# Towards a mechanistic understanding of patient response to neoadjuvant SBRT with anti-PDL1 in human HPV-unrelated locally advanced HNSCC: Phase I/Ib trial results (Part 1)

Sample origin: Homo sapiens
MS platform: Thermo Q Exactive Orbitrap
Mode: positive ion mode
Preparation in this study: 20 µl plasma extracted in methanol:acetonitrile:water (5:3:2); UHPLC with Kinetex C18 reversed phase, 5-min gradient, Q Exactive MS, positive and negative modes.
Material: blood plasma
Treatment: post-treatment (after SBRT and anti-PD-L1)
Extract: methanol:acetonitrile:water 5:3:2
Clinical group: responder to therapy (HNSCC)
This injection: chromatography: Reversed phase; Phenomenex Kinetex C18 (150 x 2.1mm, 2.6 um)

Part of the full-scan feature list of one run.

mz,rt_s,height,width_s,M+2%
124.956,230,2.1e5,7,-
69.995,230,2.0e5,5,-
125.530,230,1.9e5,7,-
546.355,230,1.6e5,6,-
192.022,230,1.6e5,7,-
160.984,230,1.5e5,15,-
134.530,230,1.5e5,5,-
342.277,230,1.4e5,5,-
702.561,230,1.3e5,5,-
98.014,230,1.2e5,6,-
115.016,230,1.1e5,7,-
91.009,230,1.1e5,6,-
108.525,230,1.1e5,5,-
125.000,230,1.0e5,4,-
116.015,230,9.5e4,6,-
150.988,230,9.4e4,6,-
100.012,230,8.1e4,8,-
195.020,230,7.5e4,9,-
302.176,230,7.4e4,5,-
82.066,230,1.1e5,19,-
286.635,230,8.4e4,4,-
289.641,230,1.4e5,6,-
310.154,231,2.0e5,4,-
280.655,231,1.5e5,7,-
219.976,231,1.1e5,7,-
142.987,231,6.0e4,3,-
196.997,231,5.5e4,2,-
194.975,231,5.1e4,5,-
296.648,231,4.5e4,2,-
380.255,231,8.2e4,5,-
614.776,231,5.7e4,3,-
482.324,231,2.8e5,4,-
80.050,231,2.1e5,23,-
89.009,231,2.0e5,9,-
157.989,231,1.8e5,21,-
196.993,231,1.4e5,18,-
176.953,231,1.3e5,13,-
82.639,231,9.7e4,5,-
570.355,231,9.6e4,3,-
224.992,231,7.8e4,3,-
508.376,231,4.9e4,2,-
419.755,231,4.6e4,2,-
568.339,232,2.6e5,5,-
143.959,232,1.1e5,7,-
83.486,232,9.1e4,8,-
153.033,232,6.7e4,5,-
239.118,232,6.3e4,6,-
378.242,232,5.8e4,5,-
134.032,232,5.5e4,2,-
498.345,232,4.9e4,3,-
92.006,232,4.6e4,3,-
106.050,232,4.6e4,2,-
125.964,232,3.8e4,2,-
192.062,232,5.5e4,9,-
182.962,232,1.7e5,22,-
371.326,232,1.1e5,3,-
212.986,232,7.1e4,9,-
140.021,232,6.8e4,15,-
137.964,232,5.0e4,3,-
165.068,232,4.5e4,3,-
115.964,233,3.4e5,7,-
659.834,233,2.7e5,3,-
512.334,233,2.0e5,4,-
140.011,233,1.0e5,9,-
583.207,233,9.9e4,19,-
112.967,233,9.2e4,16,-
225.987,233,7.5e4,7,-
192.976,233,7.1e4,19,-
631.803,233,6.5e4,22,-
85.068,233,6.4e4,5,-
415.262,233,6.3e4,5,-
142.967,233,5.3e4,3,-
121.040,233,4.4e4,2,-
119.014,233,1.5e5,16,-
169.002,233,8.5e4,6,-
83.040,233,6.8e4,7,-
510.355,233,5.0e4,4,-
156.065,233,4.5e4,4,-
149.045,233,4.1e4,2,-
112.087,233,4.0e4,2,-
94.546,233,2.3e5,4,-
170.081,233,4.6e4,3,-
96.045,233,3.7e4,2,-
168.065,234,5.3e4,1,-
299.258,234,5.1e4,5,-
153.127,234,4.6e4,4,-
204.087,234,4.2e4,3,-
202.509,234,8.3e4,19,-
513.338,234,6.6e4,2,-
296.648,234,5.9e4,2,-
207.501,234,4.8e4,6,-
99.014,234,2.3e5,3,-
102.067,234,1.7e5,20,-
122.060,234,4.2e4,4,-
109.076,234,3.9e4,3,-
175.955,235,5.4e4,3,-
158.154,235,4.8e4,4,-
149.071,235,4.4e4,2,-
94.546,235,2.2e5,7,-
90.006,235,1.6e5,8,-
310.162,235,1.6e5,8,-
656.225,235,1.3e5,18,-
370.355,235,1.2e5,10,-
82.015,235,7.5e4,8,-
109.102,235,6.3e4,5,-
658.224,235,5.3e4,3,-
296.146,235,1.6e5,11,-
166.064,235,5.5e4,19,-
151.005,235,4.9e4,6,-
115.964,236,3.5e5,2,-
311.633,236,8.0e4,6,-
203.022,236,5.6e4,7,-
163.990,236,3.3e5,8,-
112.520,236,2.6e5,2,-
206.020,236,5.8e4,8,-
159.986,236,5.0e4,5,-
182.033,236,3.9e4,2,-
134.530,236,6.4e4,3,-
96.961,236,2.8e5,5,-
156.994,236,1.5e5,4,-
122.964,236,1.2e5,6,-
222.016,236,1.2e5,7,-
157.006,236,1.0e5,8,-
67.997,236,9.2e4,8,-
175.957,236,7.4e4,10,-
181.993,236,7.2e4,7,-
129.959,236,5.0e4,5,-
129.536,237,1.6e5,7,-
153.998,237,1.3e5,9,-
109.378,237,1.1e5,5,-
179.014,237,9.4e4,8,-
169.006,237,7.9e4,13,-
69.496,237,6.4e4,3,-
123.049,237,2.2e5,3,-
197.013,237,4.7e4,5,-
169.977,237,3.1e5,13,-
119.523,237,2.5e5,8,-
287.888,237,2.1e5,6,-
308.857,237,1.8e5,5,-
109.377,237,1.4e5,9,-
657.226,237,9.0e4,8,-
242.022,237,8.8e4,9,-
326.920,237,8.5e4,7,-
486.960,237,7.8e4,5,-
132.004,237,7.4e4,16,-
344.014,237,6.7e4,11,-
135.530,237,6.6e4,2,-
584.205,237,6.5e4,22,-
171.076,237,6.5e4,18,-
96.515,237,6.4e4,7,-
115.017,237,6.3e4,4,-
316.891,237,4.9e4,2,-
192.964,237,4.9e4,4,-
225.991,237,4.8e4,4,-
182.081,237,4.6e4,7,-
168.066,237,4.1e4,3,-
180.022,238,3.7e5,7,-
318.886,238,3.1e5,7,-
183.985,238,2.2e5,9,-
117.960,238,1.8e5,23,-
137.000,238,1.7e5,8,-
139.963,238,1.5e5,9,-
329.006,238,1.4e5,8,-
175.492,238,1.4e5,8,-
282.910,238,1.3e5,8,-
173.956,238,1.3e5,8,-
199.975,238,1.3e5,11,-
197.001,238,1.1e5,4,-
165.007,238,8.9e4,5,-
183.982,238,7.9e4,9,-
312.943,238,7.6e4,8,-
216.982,238,7.5e4,15,-
481.981,238,7.2e4,6,-
135.992,238,7.0e4,5,-
224.996,238,6.5e4,9,-
87.005,238,6.2e4,7,-
103.039,238,5.8e4,5,-
108.045,238,5.5e4,4,-
112.956,238,4.6e4,3,-
194.975,238,4.2e4,1,-
160.097,238,4.1e4,1,-
131.035,238,2.6e5,8,-
211.987,238,2.6e5,9,-
227.011,238,1.3e5,9,-
331.915,238,1.0e5,9,-
178.949,238,7.7e4,19,-
153.915,238,6.6e4,6,-
159.989,238,6.0e4,9,-
197.992,238,5.9e4,20,-
128.514,238,5.8e4,9,-
83.487,238,5.8e4,6,-
120.015,238,5.2e4,5,-
90.008,238,3.5e5,7,-
72.938,238,2.9e5,11,-
201.991,238,1.8e5,10,-
133.927,238,1.6e5,10,-
99.012,238,1.2e5,8,-
212.012,238,9.1e4,5,-
310.855,238,9.1e4,5,-
330.915,238,7.3e4,7,-
